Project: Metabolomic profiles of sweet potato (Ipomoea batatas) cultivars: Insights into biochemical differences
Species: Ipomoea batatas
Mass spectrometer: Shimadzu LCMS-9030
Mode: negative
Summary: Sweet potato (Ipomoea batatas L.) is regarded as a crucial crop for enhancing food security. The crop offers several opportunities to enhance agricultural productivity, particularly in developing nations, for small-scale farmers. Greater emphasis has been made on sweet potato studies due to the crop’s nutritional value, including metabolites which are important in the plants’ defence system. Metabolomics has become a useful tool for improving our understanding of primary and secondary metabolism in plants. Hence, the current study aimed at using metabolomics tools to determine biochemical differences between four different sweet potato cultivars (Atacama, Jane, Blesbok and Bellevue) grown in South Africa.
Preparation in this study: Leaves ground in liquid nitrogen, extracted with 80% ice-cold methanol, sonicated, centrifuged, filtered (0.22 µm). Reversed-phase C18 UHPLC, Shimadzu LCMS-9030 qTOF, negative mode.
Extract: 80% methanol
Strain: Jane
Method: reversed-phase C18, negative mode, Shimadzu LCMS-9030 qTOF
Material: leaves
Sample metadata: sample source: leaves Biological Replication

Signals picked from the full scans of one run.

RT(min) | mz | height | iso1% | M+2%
3.58 | 585.632 | 1.1e3 | - | -
3.59 | 889.185 | 1.5e3 | - | -
3.59 | 315.086 | 1.2e3 | - | -
3.59 | 797.157 | 1.1e3 | - | -
3.59 | 428.148 | 1.0e3 | - | -
3.59 | 408.169 | 9.2e2 | - | -
3.59 | 442.102 | 8.8e2 | - | -
3.59 | 531.256 | 2.6e3 | - | -
3.59 | 391.140 | 2.6e3 | 31 | -
3.59 | 305.107 | 1.5e3 | - | -
3.59 | 359.077 | 2.6e3 | - | -
3.59 | 824.206 | 2.4e3 | 53 | -
3.59 | 652.167 | 1.5e3 | - | -
3.59 | 531.272 | 1.4e3 | - | -
3.59 | 408.163 | 1.2e3 | - | -
3.59 | 536.138 | 1.0e3 | - | -
3.59 | 361.130 | 8.9e2 | - | -
3.60 | 677.158 | 1.1e3 | - | -
3.60 | 443.157 | 9.8e2 | - | -
3.60 | 437.146 | 3.4e3 | - | -
3.60 | 869.381 | 1.9e3 | - | -
3.60 | 623.174 | 1.5e3 | - | -
3.60 | 423.132 | 1.4e3 | - | -
3.60 | 665.179 | 1.3e3 | - | -
3.60 | 556.117 | 9.1e2 | - | -
3.60 | 828.229 | 8.8e2 | - | -
3.60 | 319.086 | 2.0e3 | - | -
3.60 | 797.233 | 1.6e3 | - | -
3.60 | 246.077 | 1.3e3 | - | -
3.60 | 509.130 | 1.2e3 | - | -
3.60 | 373.130 | 1.1e3 | - | -
3.61 | 425.167 | 2.5e3 | - | -
3.61 | 433.208 | 1.7e3 | - | -
3.61 | 523.119 | 1.3e3 | - | -
3.61 | 445.095 | 1.1e3 | - | -
3.61 | 353.207 | 3.2e3 | - | -
3.61 | 892.203 | 2.2e3 | 53 | -
3.61 | 679.172 | 1.8e3 | - | -
3.61 | 876.210 | 1.6e3 | - | -
3.61 | 653.171 | 9.5e2 | - | -
3.62 | 623.317 | 1.4e3 | 39 | -
3.62 | 389.089 | 1.2e3 | - | -
3.62 | 705.169 | 2.8e3 | 71 | -
3.62 | 872.225 | 2.0e3 | - | -
3.62 | 659.095 | 1.7e3 | - | -
3.62 | 534.233 | 1.1e3 | - | -
3.62 | 552.182 | 1.1e3 | - | -
3.62 | 441.062 | 1.0e3 | - | -
3.62 | 839.233 | 1.0e3 | - | -
3.62 | 566.151 | 8.9e2 | - | -
3.62 | 795.219 | 2.4e3 | - | -
3.62 | 487.126 | 1.1e3 | - | -
3.62 | 471.115 | 1.0e3 | - | -
3.63 | 631.102 | 1.3e3 | - | -
3.63 | 853.223 | 1.3e3 | 61 | 94
3.63 | 499.612 | 9.8e2 | - | -
3.63 | 609.145 | 1.6e3 | - | -
3.63 | 769.207 | 1.5e3 | 39 | -
3.63 | 746.240 | 1.1e3 | - | -
3.63 | 629.070 | 9.6e2 | - | -
3.63 | 703.156 | 9.2e2 | - | -
3.63 | 699.175 | 8.9e2 | - | -
3.63 | 551.178 | 3.2e3 | - | -
3.63 | 383.099 | 2.3e3 | - | -
3.63 | 998.216 | 2.2e3 | - | -
3.63 | 292.188 | 1.2e3 | - | -
3.63 | 796.221 | 1.2e3 | - | -
3.63 | 352.133 | 1.0e3 | - | -
3.63 | 988.252 | 9.8e2 | 81 | -
3.63 | 617.117 | 8.8e2 | - | -
3.64 | 321.102 | 3.5e3 | - | -
3.64 | 531.242 | 2.8e3 | - | -
3.64 | 606.289 | 1.2e3 | - | -
3.64 | 857.221 | 1.1e3 | - | -
3.64 | 427.124 | 1.9e3 | - | -
3.64 | 353.192 | 1.8e3 | - | -
3.64 | 763.244 | 1.3e3 | 68 | -
3.64 | 651.271 | 1.2e3 | - | -
3.64 | 491.124 | 9.4e2 | - | -
3.64 | 698.171 | 2.2e3 | - | -
3.64 | 718.148 | 2.0e3 | - | -
3.64 | 745.236 | 1.8e3 | - | -
3.64 | 401.143 | 1.8e3 | - | -
3.64 | 959.269 | 9.6e2 | - | -
3.65 | 469.140 | 1.4e3 | - | -
3.65 | 696.282 | 1.3e3 | - | -
3.65 | 388.290 | 1.2e3 | - | -
3.65 | 793.137 | 1.1e3 | - | -
3.65 | 498.604 | 1.0e3 | - | -
3.65 | 797.323 | 1.9e3 | 48 | -
3.65 | 692.670 | 1.3e3 | - | -
3.65 | 668.157 | 1.2e3 | - | -
3.65 | 696.359 | 1.2e3 | - | -
3.65 | 741.261 | 1.1e3 | - | -
3.65 | 883.195 | 1.0e3 | - | -
3.66 | 455.100 | 2.6e3 | - | -
3.66 | 775.341 | 2.3e3 | 56 | -
3.66 | 341.091 | 2.0e3 | - | -
3.66 | 423.141 | 1.5e3 | - | -
3.66 | 384.100 | 9.6e2 | - | -
3.66 | 689.138 | 1.2e3 | - | -
3.66 | 601.125 | 1.1e3 | - | -
3.66 | 477.142 | 1.0e3 | - | -
3.66 | 367.014 | 9.6e2 | - | -
3.66 | 869.409 | 9.5e2 | - | -
3.66 | 943.286 | 9.0e2 | - | -
3.66 | 485.137 | 2.3e3 | - | -
3.66 | 387.385 | 1.5e3 | 31 | -
3.66 | 657.189 | 1.3e3 | - | -
3.66 | 307.080 | 1.1e3 | - | -
3.66 | 953.202 | 1.1e3 | - | -
3.66 | 387.691 | 1.1e3 | - | -
3.66 | 839.217 | 1.1e3 | - | -
3.67 | 435.105 | 2.5e3 | - | -
3.67 | 516.143 | 1.9e3 | - | -
3.67 | 837.229 | 1.4e3 | - | -
3.67 | 759.273 | 1.0e3 | - | -
3.67 | 638.246 | 9.4e2 | - | -
3.67 | 533.262 | 3.1e3 | - | -
3.67 | 473.130 | 2.3e3 | - | -
3.67 | 667.654 | 2.2e3 | - | -
3.67 | 661.160 | 1.1e3 | - | -
3.67 | 857.212 | 1.1e3 | - | -
3.67 | 819.179 | 1.1e3 | - | -
3.67 | 626.189 | 9.2e2 | - | -
3.68 | 629.087 | 2.1e3 | - | -
3.68 | 725.174 | 1.8e3 | - | -
3.68 | 491.137 | 1.6e3 | - | -
3.68 | 869.386 | 1.3e3 | - | -
3.68 | 533.239 | 1.1e3 | - | -
3.68 | 545.044 | 9.0e2 | - | -
3.68 | 755.278 | 2.0e3 | 38 | -
3.68 | 835.213 | 1.7e3 | 82 | -
3.68 | 635.117 | 1.6e3 | - | -
3.68 | 900.232 | 9.6e2 | - | -
3.68 | 690.151 | 9.2e2 | - | -
3.68 | 206.082 | 2.6e3 | - | -
3.68 | 435.097 | 2.5e3 | - | -
3.68 | 699.170 | 1.3e3 | - | -
3.68 | 547.110 | 1.2e3 | - | -
3.68 | 668.659 | 9.4e2 | - | -
3.68 | 721.203 | 9.2e2 | - | -
3.68 | 531.360 | 9.1e2 | - | -
3.69 | 666.648 | 1.8e3 | - | -
3.69 | 679.207 | 1.4e3 | - | -
3.69 | 771.193 | 9.7e2 | - | -
3.69 | 605.142 | 2.8e3 | 45 | -
3.69 | 678.180 | 2.0e3 | - | -
3.69 | 818.173 | 1.9e3 | - | -
3.69 | 517.150 | 1.7e3 | - | -
3.69 | 533.230 | 1.3e3 | - | -
3.69 | 491.141 | 1.2e3 | - | -
3.69 | 727.247 | 1.0e3 | - | -
3.69 | 207.051 | 1.0e3 | - | -
3.69 | 726.178 | 1.0e3 | - | -
3.69 | 949.232 | 9.4e2 | - | -
3.69 | 954.205 | 8.8e2 | - | -
3.70 | 955.218 | 3.5e3 | 62 | 26
3.70 | 365.182 | 1.8e3 | - | -
3.70 | 467.160 | 1.7e3 | - | -
3.70 | 695.338 | 1.6e3 | - | -
3.70 | 387.122 | 1.1e3 | - | -
3.70 | 801.186 | 9.3e2 | - | -
3.70 | 247.082 | 2.0e3 | - | -
3.70 | 735.216 | 1.5e3 | 52 | -
3.70 | 779.205 | 1.5e3 | - | -
3.70 | 897.175 | 9.9e2 | - | -
3.70 | 373.101 | 9.1e2 | - | -
3.70 | 943.245 | 9.1e2 | - | -
3.70 | 239.093 | 9.0e2 | - | -
3.70 | 899.226 | 2.2e3 | - | -
3.70 | 601.175 | 1.7e3 | - | -
3.70 | 901.241 | 1.6e3 | - | -
3.70 | 739.199 | 8.9e2 | - | -
3.71 | 843.176 | 2.2e3 | 46 | -
3.71 | 696.315 | 2.2e3 | - | -
3.71 | 407.110 | 1.1e3 | - | -
3.71 | 727.186 | 1.1e3 | - | -
3.71 | 515.248 | 9.5e2 | - | -
3.71 | 587.215 | 9.4e2 | - | -
3.71 | 495.173 | 1.5e3 | - | -
3.71 | 477.105 | 1.2e3 | - | -
3.71 | 625.142 | 2.9e3 | - | -
3.71 | 375.131 | 2.3e3 | 30 | -
3.71 | 605.644 | 1.9e3 | - | -
3.71 | 999.221 | 1.6e3 | - | -
3.71 | 709.143 | 1.5e3 | 58 | -
3.71 | 873.101 | 1.5e3 | 65 | -
3.71 | 667.149 | 1.4e3 | - | -
3.71 | 421.166 | 1.1e3 | - | -
3.71 | 604.135 | 1.1e3 | - | -
3.71 | 719.149 | 1.1e3 | - | -
3.71 | 564.180 | 9.8e2 | - | -
3.71 | 531.628 | 9.6e2 | - | -
3.72 | 509.088 | 1.8e3 | 43 | -
3.72 | 397.114 | 1.5e3 | - | -
3.72 | 696.333 | 1.4e3 | - | -
3.72 | 463.126 | 1.2e3 | - | -
3.72 | 516.266 | 1.1e3 | - | -
3.72 | 643.131 | 9.4e2 | - | -
3.72 | 421.137 | 2.2e3 | 36 | -
3.72 | 245.093 | 2.1e3 | - | -
3.72 | 523.118 | 1.9e3 | 80 | -
3.72 | 537.169 | 1.1e3 | - | -
3.72 | 781.683 | 1.0e3 | - | -
3.73 | 524.129 | 3.4e3 | 32 | -
3.73 | 561.126 | 1.6e3 | - | -
3.73 | 821.346 | 1.6e3 | 57 | -
3.73 | 563.178 | 1.6e3 | - | -
3.73 | 532.247 | 1.5e3 | - | -
3.73 | 294.098 | 1.5e3 | - | -
3.73 | 576.144 | 1.2e3 | - | -
3.73 | 491.122 | 1.1e3 | - | -
3.73 | 281.140 | 1.8e3 | - | -
3.73 | 634.125 | 1.7e3 | - | -
3.73 | 261.135 | 1.6e3 | - | -
3.73 | 696.301 | 1.6e3 | - | -
3.73 | 821.370 | 1.4e3 | - | -
3.73 | 529.103 | 1.2e3 | - | -
3.73 | 557.113 | 1.2e3 | - | -
3.73 | 857.200 | 1.2e3 | - | -
3.73 | 217.108 | 1.2e3 | - | -
3.73 | 679.173 | 1.1e3 | - | -
3.73 | 626.146 | 1.0e3 | - | -
3.73 | 480.152 | 9.0e2 | - | -
3.73 | 411.103 | 9.0e2 | - | -
3.73 | 620.135 | 1.9e3 | - | -
3.73 | 587.105 | 1.8e3 | 61 | -
3.73 | 305.106 | 9.6e2 | - | -
3.74 | 575.141 | 3.5e3 | - | -
3.74 | 563.142 | 2.8e3 | 32 | -
3.74 | 772.178 | 1.5e3 | - | -
3.74 | 553.207 | 1.4e3 | - | -
3.74 | 347.580 | 1.2e3 | - | -
3.74 | 479.251 | 1.2e3 | - | -
3.74 | 559.123 | 1.2e3 | - | -
3.74 | 902.245 | 1.1e3 | - | -
3.74 | 583.204 | 1.1e3 | - | -
3.74 | 567.137 | 9.7e2 | - | -
3.74 | 413.109 | 9.4e2 | - | -
3.74 | 659.128 | 9.3e2 | - | -
3.74 | 695.302 | 2.3e3 | - | -
3.74 | 737.173 | 2.0e3 | - | -
3.74 | 441.140 | 1.9e3 | - | -
3.74 | 357.214 | 1.6e3 | - | -
3.74 | 545.134 | 1.6e3 | - | -
3.74 | 465.118 | 1.2e3 | - | -
3.74 | 695.340 | 1.2e3 | - | -
3.74 | 547.099 | 1.0e3 | - | -
3.74 | 536.123 | 9.7e2 | - | -
3.74 | 526.112 | 2.8e3 | 72 | -
3.74 | 530.125 | 1.6e3 | - | -
3.74 | 865.176 | 1.5e3 | - | -
3.74 | 863.206 | 1.2e3 | 110 | -
3.74 | 425.113 | 1.0e3 | - | -
3.74 | 425.146 | 1.0e3 | - | -
3.74 | 413.146 | 9.4e2 | - | -
3.74 | 648.142 | 9.1e2 | - | -
3.74 | 899.174 | 8.8e2 | - | -
3.75 | 558.121 | 2.6e3 | - | -
3.75 | 573.057 | 2.5e3 | 30 | -
3.75 | 439.127 | 2.1e3 | 29 | -
3.75 | 707.163 | 1.9e3 | - | -
3.75 | 383.138 | 1.6e3 | - | -
3.75 | 599.145 | 1.2e3 | - | -
3.75 | 895.198 | 1.0e3 | - | -
3.75 | 500.119 | 1.0e3 | - | -
3.75 | 977.201 | 9.3e2 | - | -
3.75 | 347.078 | 3.0e3 | - | -
3.75 | 773.686 | 2.9e3 | 53 | -
3.75 | 297.099 | 1.6e3 | - | -
3.75 | 865.187 | 1.1e3 | - | -
3.75 | 507.152 | 9.5e2 | - | -
3.75 | 875.204 | 2.7e3 | - | -
3.75 | 793.202 | 1.3e3 | - | -
3.75 | 696.289 | 1.1e3 | - | -
3.76 | 985.213 | 2.7e3 | 54 | 30
3.76 | 873.192 | 2.3e3 | 60 | -
3.76 | 558.623 | 1.8e3 | - | -
3.76 | 819.220 | 1.6e3 | - | -
3.76 | 881.178 | 1.3e3 | - | -
3.76 | 739.179 | 1.1e3 | - | -
3.76 | 784.175 | 1.0e3 | 73 | -
3.76 | 539.116 | 9.2e2 | - | -
3.76 | 808.212 | 2.2e3 | 62 | -
3.76 | 883.232 | 1.8e3 | - | -
3.76 | 707.152 | 1.8e3 | - | -
3.76 | 857.213 | 1.2e3 | - | -
3.77 | 427.183 | 2.2e3 | - | -
3.77 | 821.235 | 1.7e3 | - | -
3.77 | 906.191 | 1.3e3 | 79 | -
3.77 | 516.841 | 3.3e3 | - | -
3.77 | 643.033 | 1.1e3 | - | -
3.77 | 519.627 | 9.2e2 | 86 | -
3.77 | 516.234 | 3.5e3 | - | -
3.77 | 738.170 | 2.8e3 | 38 | -
3.77 | 517.702 | 2.3e3 | - | -
3.78 | 257.056 | 3.3e3 | - | -
3.78 | 335.078 | 2.8e3 | 26 | -
3.78 | 516.874 | 2.3e3 | 47 | -
3.78 | 518.612 | 1.4e3 | - | -
3.78 | 517.482 | 1.4e3 | - | -
3.78 | 513.034 | 1.3e3 | - | -
3.78 | 512.774 | 9.6e2 | - | -
3.78 | 516.078 | 3.3e3 | - | -
3.78 | 517.622 | 2.0e3 | - | -
3.78 | 518.247 | 1.7e3 | - | -
3.78 | 518.647 | 1.3e3 | - | -
3.78 | 516.423 | 2.5e3 | - | -
3.79 | 516.529 | 2.9e3 | - | -
3.79 | 517.558 | 2.6e3 | - | -
3.79 | 516.986 | 2.0e3 | - | -
3.79 | 518.215 | 2.0e3 | - | -
3.79 | 517.205 | 1.9e3 | - | -
3.79 | 516.473 | 3.3e3 | - | -
3.79 | 518.761 | 1.1e3 | 87 | -
3.79 | 511.343 | 1.0e3 | - | -
3.79 | 518.675 | 1.0e3 | 53 | -
3.79 | 514.478 | 9.5e2 | - | -
3.80 | 517.515 | 2.0e3 | - | -
3.80 | 518.612 | 1.4e3 | - | -
3.80 | 518.731 | 1.0e3 | - | -
3.80 | 516.930 | 1.8e3 | 140 | -
3.80 | 518.575 | 1.0e3 | - | -
3.80 | 516.503 | 3.5e3 | - | -
3.80 | 517.673 | 2.5e3 | - | -
3.80 | 517.297 | 2.5e3 | - | -
3.80 | 517.966 | 1.1e3 | - | -
3.80 | 513.176 | 9.6e2 | - | -
3.80 | 517.859 | 9.4e2 | 64 | -
3.81 | 519.230 | 9.2e2 | - | -
3.81 | 517.996 | 9.0e2 | - | -
3.81 | 516.367 | 3.4e3 | - | -
3.81 | 512.843 | 1.3e3 | - | -
3.81 | 518.702 | 1.1e3 | - | -
3.82 | 515.534 | 3.4e3 | - | -
3.82 | 517.091 | 2.5e3 | - | -
3.82 | 517.644 | 1.9e3 | - | -
3.82 | 517.759 | 1.9e3 | - | -
3.82 | 512.799 | 1.6e3 | - | -
3.82 | 514.868 | 1.0e3 | - | -
3.82 | 179.035 | 2.3e3 | - | -
3.82 | 517.732 | 2.1e3 | - | -
3.82 | 514.938 | 1.1e3 | - | -
3.83 | 516.904 | 2.1e3 | - | -
3.83 | 517.342 | 1.4e3 | - | -
3.83 | 178.995 | 1.1e3 | - | -
3.83 | 518.182 | 1.0e3 | 60 | -
3.83 | 512.683 | 9.0e2 | - | -
3.83 | 517.595 | 2.4e3 | - | -
3.83 | 514.956 | 1.6e3 | - | -
3.83 | 512.673 | 1.2e3 | - | -
3.83 | 191.013 | 1.2e3 | - | -
3.83 | 805.204 | 1.8e3 | - | -
3.83 | 517.809 | 1.2e3 | 53 | -
3.83 | 518.074 | 1.2e3 | - | -
3.83 | 494.103 | 1.1e3 | - | -
3.83 | 518.048 | 8.8e2 | 59 | -
3.84 | 516.211 | 2.4e3 | - | -
3.84 | 512.965 | 1.6e3 | - | -
3.84 | 513.198 | 1.4e3 | - | -
3.84 | 512.723 | 1.1e3 | 68 | -
3.84 | 819.220 | 1.0e3 | - | -
3.84 | 135.045 | 3.0e3 | - | -
3.84 | 467.160 | 1.7e3 | - | -
3.84 | 191.018 | 1.4e3 | - | -
3.84 | 433.209 | 1.1e3 | - | -
3.84 | 257.558 | 9.9e2 | - | -
3.85 | 809.222 | 2.2e3 | 34 | -
3.85 | 986.307 | 1.6e3 | 48 | -
3.85 | 983.289 | 1.5e3 | - | -
3.85 | 643.033 | 9.1e2 | - | -
3.85 | 511.320 | 9.0e2 | - | -
3.85 | 898.278 | 8.8e2 | - | -
3.86 | 515.996 | 3.0e3 | - | -
3.86 | 469.175 | 2.9e3 | 32 | -
3.86 | 355.094 | 1.8e3 | - | -
3.86 | 512.107 | 1.1e3 | - | -
3.86 | 395.150 | 9.4e2 | - | -
3.86 | 725.174 | 1.2e3 | - | -
3.86 | 178.995 | 1.0e3 | - | -
3.86 | 493.100 | 3.3e3 | - | -
3.86 | 985.303 | 2.9e3 | - | -
3.86 | 491.120 | 2.2e3 | 27 | -
3.86 | 984.293 | 1.0e3 | - | -
3.87 | 597.102 | 3.5e3 | - | -
3.87 | 602.754 | 1.7e3 | - | -
3.87 | 779.148 | 1.0e3 | - | -
3.87 | 233.066 | 9.4e2 | - | -
3.87 | 512.607 | 9.0e2 | - | -
3.87 | 514.622 | 8.8e2 | - | -
3.87 | 979.218 | 1.9e3 | 54 | -
3.87 | 893.221 | 1.7e3 | 51 | -
3.87 | 615.096 | 1.5e3 | - | -
3.87 | 993.234 | 1.0e3 | - | -
3.87 | 173.045 | 2.3e3 | - | -
3.87 | 515.370 | 1.3e3 | - | -
3.87 | 354.003 | 1.3e3 | - | -
3.87 | 291.091 | 1.3e3 | - | -
3.87 | 512.693 | 1.1e3 | 72 | -
